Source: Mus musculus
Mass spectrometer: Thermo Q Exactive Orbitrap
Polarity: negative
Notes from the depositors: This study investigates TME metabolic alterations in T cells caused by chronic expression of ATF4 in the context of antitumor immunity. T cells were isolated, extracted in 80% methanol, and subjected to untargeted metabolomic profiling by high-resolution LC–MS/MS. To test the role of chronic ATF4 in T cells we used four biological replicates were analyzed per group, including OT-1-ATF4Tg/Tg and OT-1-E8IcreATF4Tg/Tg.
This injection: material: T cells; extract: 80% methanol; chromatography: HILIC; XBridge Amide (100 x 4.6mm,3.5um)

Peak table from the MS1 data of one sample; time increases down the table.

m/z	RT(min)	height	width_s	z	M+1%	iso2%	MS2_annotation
75.0089	9.83	1.3e6	13	-	-	-
92.0346	9.86	6.4e5	22	-	-	-
129.0194	9.89	1.0e6	13	1	6	-
173.0091	9.92	3.4e6	10	1	4	-
122.0247	9.92	2.0e6	10	-	-	-
89.0246	9.94	6.9e7	28	-	-	-
116.0717	9.97	1.7e7	229	-	-	-	C5H10NO2-
133.0088	9.97	6.2e5	10	-	-	-
118.0509	10.03	9.5e5	20	1	5	-
87.0090	10.11	1.3e6	50	-	-	-
75.0089	10.11	1.2e6	20	-	-	-
120.0383	10.14	4.8e5	59	-	-	-
133.0091	10.17	8.3e5	25	-	-	-
133.0194	10.17	6.5e5	28	-	-	-
133.0183	10.17	5.0e5	17	-	-	-
133.0142	10.19	1.1e8	27	1	5	1	C4H5O5-
115.0036	10.19	3.6e6	27	1	3	-
89.0246	10.22	6.9e7	13	-	-	-
306.0764	10.22	6.4e6	18	-	-	-
164.0717	10.25	4.6e6	320	-	-	-	C9H11NO2 [M-H]-
88.0406	10.25	2.0e6	28	-	-	-	C3H6NO2-
89.0247	10.31	7.0e7	7	1	0	-
74.0248	10.31	3.4e6	17	-	-	-
60.0170	10.33	2.3e6	75	-	-	-
119.0349	10.36	1.0e7	192	1	4	1
307.0801	10.36	6.0e5	18	1	13	8
146.0458	10.42	2.1e7	20	1	5	1	C5H8NO4-
61.0179	10.42	9.9e5	23	-	-	-
130.0593	10.44	5.7e5	125	-	-	-
61.0181	10.53	8.9e5	17	-	-	-
96.9696	10.53	7.7e5	54	-	-	-
92.0346	10.53	6.6e5	28	-	-	-
145.0618	10.56	8.2e5	17	1	6	-
60.0170	10.58	2.2e6	5	-	-	-
104.0352	10.58	1.3e6	8	-	-	-	C3H6NO3-
255.2328	10.58	5.6e5	647	-	-	-
89.0246	10.61	7.4e7	25	1	0	-
130.0873	10.61	5.5e7	640	1	7	-
122.0247	10.61	2.2e6	15	1	7	-
75.0089	10.61	1.3e6	32	-	-	-
117.0750	10.61	8.2e5	287	1	5	-
316.1167	10.61	5.0e5	18	1	12	-
132.0302	10.70	6.5e6	20	1	4	1	C4H7NO4 [M-H]-
104.0352	10.72	1.9e6	13	1	3	-	C3H7NO3 [M-H]-
130.0510	10.78	4.8e5	12	1	15	74
131.0462	10.81	9.5e6	18	1	4	-
113.0356	10.84	5.6e5	18	-	-	-
606.0747	10.86	1.7e6	17	1	21	5
74.0248	10.86	1.1e6	10	-	-	-
214.0485	10.89	5.7e5	17	1	6	-
92.0346	10.92	6.8e5	29	-	-	-
141.0169	10.95	8.3e6	106	-	-	-
88.0407	10.95	1.4e6	29	-	-	-
87.0090	10.95	1.2e6	27	-	-	-
115.0400	10.95	7.4e5	147	-	-	-	C5H7O3-
302.5334	10.95	6.0e5	17	2	19	-
89.0218	10.95	5.1e5	29	-	-	-
130.0511	10.95	4.8e5	22	-	-	-
122.0247	11.03	2.1e6	17	-	-	-	C6H4NO2-
74.0249	11.06	9.6e5	12	-	-	-
111.0199	11.06	7.1e5	106	-	-	-
215.0327	11.09	5.4e5	15	-	-	-
89.0221	11.12	4.8e5	37	-	-	-
89.0246	11.14	6.9e7	17	-	-	-
122.0247	11.14	2.0e6	15	-	-	-	C6H4NO2-
75.0089	11.17	1.2e6	24	-	-	-
96.9600	11.20	2.2e6	15	-	-	-
239.0771	11.26	1.7e6	18	1	9	-
179.0561	11.26	7.6e5	20	1	8	-
92.0346	11.26	6.2e5	53	-	-	-
89.0246	11.31	6.5e7	33	1	0	-
87.0090	11.31	1.1e6	13	-	-	-
148.0615	11.31	9.9e5	760	-	-	-	C5H10NO4-
194.9370	11.31	5.9e5	13	-	-	-
89.0246	11.37	6.7e7	5	1	0	-
228.0643	11.37	5.3e5	23	1	13	-
156.9976	11.37	5.2e5	23	-	-	-
75.0089	11.40	1.1e6	7	1	3	-
142.9752	11.40	8.2e5	22	-	-	-
130.0510	11.40	4.9e5	59	-	-	-
156.9908	11.42	7.8e7	23	1	4	7
254.9677	11.42	3.3e6	17	1	7	13
187.0014	11.42	2.6e6	20	1	6	7
352.9450	11.42	1.4e6	17	1	9	20
132.9463	11.45	1.5e6	22	-	-	-
134.9434	11.45	5.0e5	22	-	-	-
122.0247	11.48	1.8e6	44	-	-	-	C6H4NO2-
662.1038	11.48	7.8e5	18	-	-	-
565.0489	11.48	5.3e5	17	1	24	-	Uridine diphosphate glucose, C15H24N2O17P2 [M-H]-
179.0382	11.53	1.3e6	28	1	6	-
75.0089	11.53	1.2e6	30	-	-	-
336.9710	11.53	1.1e6	8	1	11	17
238.9938	11.56	4.5e6	16	1	7	7
127.0013	11.56	1.9e6	5	-	-	-
418.9742	11.56	7.4e5	8	1	11	13
60.0170	11.59	2.5e6	69	-	-	-
278.9864	11.59	5.6e5	13	-	-	-
320.9971	11.62	4.3e6	28	-	-	-
141.0110	11.70	2.1e6	13	-	-	-
116.9725	11.73	3.2e6	69	-	-	-
403.0003	11.73	2.6e6	38	1	11	7
485.0030	11.73	1.7e6	36	1	14	8
567.0074	11.73	1.1e6	64	1	20	11
198.9756	11.73	7.5e5	72	-	-	-
141.1927	11.81	2.1e6	10	-	-	-
141.0086	11.81	8.7e5	43	-	-	-
140.8403	11.84	1.5e6	18	-	-	-
140.9981	11.84	5.9e5	21	-	-	-
89.0246	11.89	4.5e7	20	-	-	-
141.0616	11.89	1.1e6	21	-	-	-
127.0013	11.92	5.1e6	44	-	-	-
118.9695	11.92	1.1e6	72	-	-	-
649.0115	11.92	7.6e5	39	-	-	-
141.0062	11.95	4.8e5	56	-	-	-
141.0112	12.00	2.7e6	23	-	-	-
141.1915	12.00	1.5e6	7	-	-	-
140.9713	12.00	1.0e6	21	-	-	-
140.9976	12.00	6.0e5	8	-	-	-
141.0042	12.00	4.8e5	11	-	-	-
171.0275	12.03	8.6e6	75	-	-	-
253.0305	12.05	1.7e6	70	1	12	-
280.9784	12.05	8.0e5	70	-	-	-
141.0215	12.08	2.3e6	34	-	-	-
212.0904	12.14	2.3e6	74	-	-	-
140.9706	12.14	1.2e6	16	-	-	-
89.0246	12.16	3.7e7	25	-	-	-
141.0122	12.16	2.9e6	10	-	-	-
124.0016	12.16	1.5e6	69	-	-	-
141.0626	12.22	1.2e6	54	-	-	-
141.0292	12.22	6.1e5	28	-	-	-
141.1926	12.25	2.1e6	15	-	-	-
140.8428	12.27	1.9e6	8	-	-	-
263.0123	12.30	3.4e6	70	-	-	-
141.0243	12.30	1.5e6	70	-	-	-
209.0044	12.30	1.1e6	69	-	-	-
335.0337	12.30	9.9e5	67	-	-	-
362.9818	12.30	6.8e5	67	-	-	-
294.0936	12.30	6.2e5	67	-	-	-
141.0346	12.30	5.6e5	39	3	33	-
141.0169	12.33	4.1e8	48	-	-	-
127.9966	12.36	1.5e6	70	-	-	-
127.0013	12.38	5.0e6	29	-	-	-
141.0115	12.38	3.1e6	43	-	-	-
141.0359	12.38	7.3e5	15	-	-	-
89.0247	12.41	3.0e7	15	-	-	-
373.0108	12.41	7.1e5	57	-	-	-
417.0369	12.41	6.2e5	57	-	-	-
492.9902	12.44	9.5e5	62	1	15	-
305.0047	12.44	5.1e5	56	-	-	-
809.0267	12.44	4.8e5	38	-	-	-
119.0349	12.46	7.9e6	15	-	-	-
140.9973	12.46	5.6e5	10	-	-	-
739.0030	12.49	1.4e6	54	1	22	-
768.0264	12.49	6.9e5	34	-	-	-
223.0290	12.49	5.4e5	67	-	-	-
141.0169	12.52	4.2e8	28	1	4	1
223.0199	12.52	1.0e8	67	1	7	-
305.0231	12.52	7.4e7	61	1	9	2
470.0326	12.52	3.4e6	47	-	-	-
345.0157	12.52	2.9e6	64	-	-	-
574.9945	12.52	1.8e6	57	-	-	-
198.0747	12.52	1.2e6	74	-	-	-
291.0072	12.52	1.1e6	67	-	-	-
509.0213	12.52	1.0e6	56	1	18	-
553.0107	12.52	6.8e5	57	-	-	-
61.2281	12.52	5.2e5	20	-	-	-
455.0136	12.52	4.8e5	51	-	-	-
141.0124	12.55	2.4e6	21	-	-	-
140.8401	12.55	2.0e6	26	-	-	-
879.0508	12.55	1.0e6	31	1	24	9
645.0183	12.55	9.6e5	33	-	-	-
223.3698	12.55	5.5e5	18	-	-	-
551.0314	12.57	1.8e7	49	1	16	-
797.0463	12.57	3.2e6	39	-	-	-
141.1939	12.57	2.0e6	11	1	7	-
656.9986	12.57	1.6e6	52	1	18	-
604.0149	12.57	6.9e5	34	-	-	-
387.0263	12.60	4.5e7	56	1	10	2
633.0378	12.60	1.1e7	46	1	19	5
141.0115	12.60	3.4e6	33	-	-	-
410.9875	12.60	9.3e5	62	-	-	-
141.0366	12.60	7.9e5	8	-	-	-
223.0084	12.60	7.0e5	66	-	-	-
140.9999	12.60	5.3e5	23	-	-	-
698.0022	12.60	5.2e5	41	2	56	-
427.0189	12.63	1.8e6	64	-	-	-
140.9724	12.63	1.3e6	57	-	-	-
821.0071	12.63	1.2e6	46	1	27	-
471.0339	12.63	8.4e5	46	1	10	-
469.0292	12.66	2.6e7	52	-	-	-
715.0421	12.66	6.9e6	41	1	20	-
141.0227	12.66	2.9e6	74	-	-	-
686.0217	12.66	1.2e6	31	-	-	-
225.0239	12.66	1.2e6	66	1	9	-
727.0222	12.66	8.6e5	33	-	-	-
798.0495	12.66	7.5e5	33	-	-	-
223.0314	12.66	6.8e5	67	-	-	-
756.0454	12.66	6.1e5	28	-	-	-
615.9977	12.66	6.0e5	46	-	-	-
305.0413	12.66	4.9e5	56	-	-	-
